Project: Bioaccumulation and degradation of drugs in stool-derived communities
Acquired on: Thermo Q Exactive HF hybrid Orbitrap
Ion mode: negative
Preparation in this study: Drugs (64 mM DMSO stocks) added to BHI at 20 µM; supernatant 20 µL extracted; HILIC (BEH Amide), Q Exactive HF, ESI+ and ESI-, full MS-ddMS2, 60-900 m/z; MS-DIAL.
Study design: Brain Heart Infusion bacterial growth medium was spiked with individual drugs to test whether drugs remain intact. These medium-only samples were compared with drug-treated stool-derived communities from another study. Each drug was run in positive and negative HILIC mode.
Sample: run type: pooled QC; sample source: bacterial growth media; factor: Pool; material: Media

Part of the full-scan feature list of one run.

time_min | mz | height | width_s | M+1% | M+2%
2.25 | 170.056 | 5.1e5 | 3 | - | -
2.25 | 279.099 | 3.4e5 | 2 | - | -
2.25 | 215.082 | 3.3e5 | 2 | - | -
2.25 | 159.029 | 2.9e5 | 5 | - | -
2.25 | 146.045 | 2.3e5 | 4 | - | -
2.25 | 265.083 | 2.2e5 | 2 | - | -
2.25 | 102.019 | 2.1e5 | 3 | - | -
2.25 | 370.099 | 2.0e5 | 5 | - | -
2.25 | 212.056 | 2.0e5 | 3 | - | -
2.25 | 247.040 | 1.7e5 | 3 | - | -
2.25 | 139.998 | 1.4e5 | 4 | - | -
2.25 | 132.029 | 1.4e5 | 4 | - | -
2.26 | 108.901 | 1.1e6 | 2 | - | -
2.26 | 117.018 | 1.1e6 | 10 | - | -
2.26 | 160.806 | 8.3e5 | 2 | - | -
2.26 | 328.094 | 7.8e5 | 2 | - | -
2.26 | 160.880 | 7.8e5 | 3 | - | -
2.26 | 162.878 | 7.1e5 | 3 | - | -
2.26 | 162.802 | 7.1e5 | 2 | - | -
2.26 | 221.023 | 5.7e5 | 2 | - | -
2.26 | 217.030 | 5.7e5 | 5 | - | -
2.26 | 334.177 | 5.3e5 | 3 | - | -
2.26 | 488.262 | 5.3e5 | 3 | - | -
2.26 | 370.154 | 4.9e5 | 3 | - | -
2.26 | 231.098 | 4.9e5 | 4 | - | -
2.26 | 290.104 | 4.7e5 | 2 | - | -
2.26 | 247.049 | 4.5e5 | 1 | - | -
2.26 | 330.167 | 4.2e5 | 2 | - | -
2.26 | 152.002 | 3.7e5 | 2 | - | -
2.26 | 228.037 | 3.4e5 | 3 | - | -
2.26 | 423.181 | 3.1e5 | 3 | - | -
2.26 | 183.082 | 3.0e5 | 3 | - | -
2.26 | 483.246 | 3.0e5 | 5 | - | -
2.26 | 247.076 | 2.8e5 | 2 | - | -
2.26 | 132.867 | 2.5e5 | 6 | - | -
2.26 | 197.758 | 2.5e5 | 2 | - | -
2.26 | 425.193 | 2.3e5 | 3 | - | -
2.26 | 197.859 | 2.3e5 | 2 | - | -
2.26 | 170.833 | 2.1e5 | 4 | - | -
2.26 | 443.287 | 1.6e5 | 2 | - | -
2.26 | 160.829 | 1.6e5 | 4 | - | -
2.26 | 409.166 | 1.5e5 | 1 | - | -
2.26 | 414.181 | 1.4e5 | 2 | - | -
2.26 | 364.183 | 1.4e5 | 2 | - | -
2.26 | 479.265 | 1.4e5 | 3 | - | -
2.26 | 225.088 | 1.2e5 | 5 | - | -
2.27 | 207.836 | 1.4e6 | 2 | - | -
2.27 | 215.103 | 1.4e6 | 2 | 10 | -
2.27 | 369.178 | 1.3e6 | 2 | - | -
2.27 | 182.031 | 1.3e6 | 3 | - | -
2.27 | 286.141 | 1.2e6 | 2 | 17 | -
2.27 | 245.114 | 9.4e5 | 2 | - | -
2.27 | 252.057 | 9.3e5 | 1 | - | -
2.27 | 366.180 | 7.8e5 | 2 | - | -
2.27 | 209.833 | 6.3e5 | 1 | - | -
2.27 | 300.157 | 6.0e5 | 2 | - | -
2.27 | 362.185 | 5.8e5 | 3 | - | -
2.27 | 527.192 | 5.5e5 | 2 | - | -
2.27 | 231.931 | 4.5e5 | 2 | - | -
2.27 | 253.827 | 4.3e5 | 1 | - | -
2.27 | 407.152 | 4.3e5 | 2 | - | -
2.27 | 258.819 | 4.1e5 | 1 | - | -
2.27 | 254.067 | 3.9e5 | 1 | - | -
2.27 | 316.151 | 3.8e5 | 5 | - | -
2.27 | 167.001 | 3.6e5 | 2 | - | -
2.27 | 219.845 | 3.6e5 | 1 | - | -
2.27 | 462.246 | 3.4e5 | 2 | - | -
2.27 | 442.231 | 3.2e5 | 2 | - | -
2.27 | 413.204 | 3.1e5 | 2 | - | -
2.27 | 320.102 | 3.0e5 | 2 | - | -
2.27 | 449.181 | 3.0e5 | 2 | - | -
2.27 | 257.114 | 2.9e5 | 3 | - | -
2.27 | 309.109 | 2.8e5 | 2 | - | -
2.27 | 491.215 | 2.7e5 | 2 | - | -
2.27 | 221.842 | 2.6e5 | 1 | - | -
2.27 | 495.206 | 2.5e5 | 2 | - | -
2.27 | 368.177 | 2.4e5 | 2 | - | -
2.27 | 299.016 | 2.1e5 | 2 | - | -
2.27 | 328.151 | 1.9e5 | 3 | - | -
2.27 | 451.233 | 1.8e5 | 2 | - | -
2.27 | 245.078 | 1.8e5 | 3 | - | -
2.27 | 360.178 | 1.6e5 | 3 | - | -
2.27 | 301.141 | 1.6e5 | 6 | - | -
2.27 | 359.146 | 1.6e5 | 6 | - | -
2.27 | 215.067 | 4.7e5 | 2 | - | -
2.27 | 466.231 | 4.4e5 | 2 | - | -
2.27 | 457.163 | 3.1e5 | 2 | - | -
2.27 | 415.202 | 2.6e5 | 3 | - | -
2.27 | 112.040 | 2.3e5 | 2 | - | -
2.27 | 351.189 | 1.8e5 | 2 | - | -
2.27 | 115.039 | 1.4e5 | 3 | - | -
2.28 | 68.995 | 7.7e5 | 3 | - | -
2.28 | 279.012 | 6.2e5 | 2 | - | -
2.28 | 332.165 | 4.0e5 | 2 | - | -
2.28 | 95.807 | 3.7e5 | 2 | - | -
2.28 | 95.809 | 3.0e5 | 1 | - | -
2.28 | 94.994 | 1.6e5 | 2 | - | -
2.28 | 371.230 | 1.5e5 | 2 | - | -
2.28 | 112.962 | 1.3e5 | 2 | - | -
2.28 | 222.088 | 1.2e5 | 2 | - | -
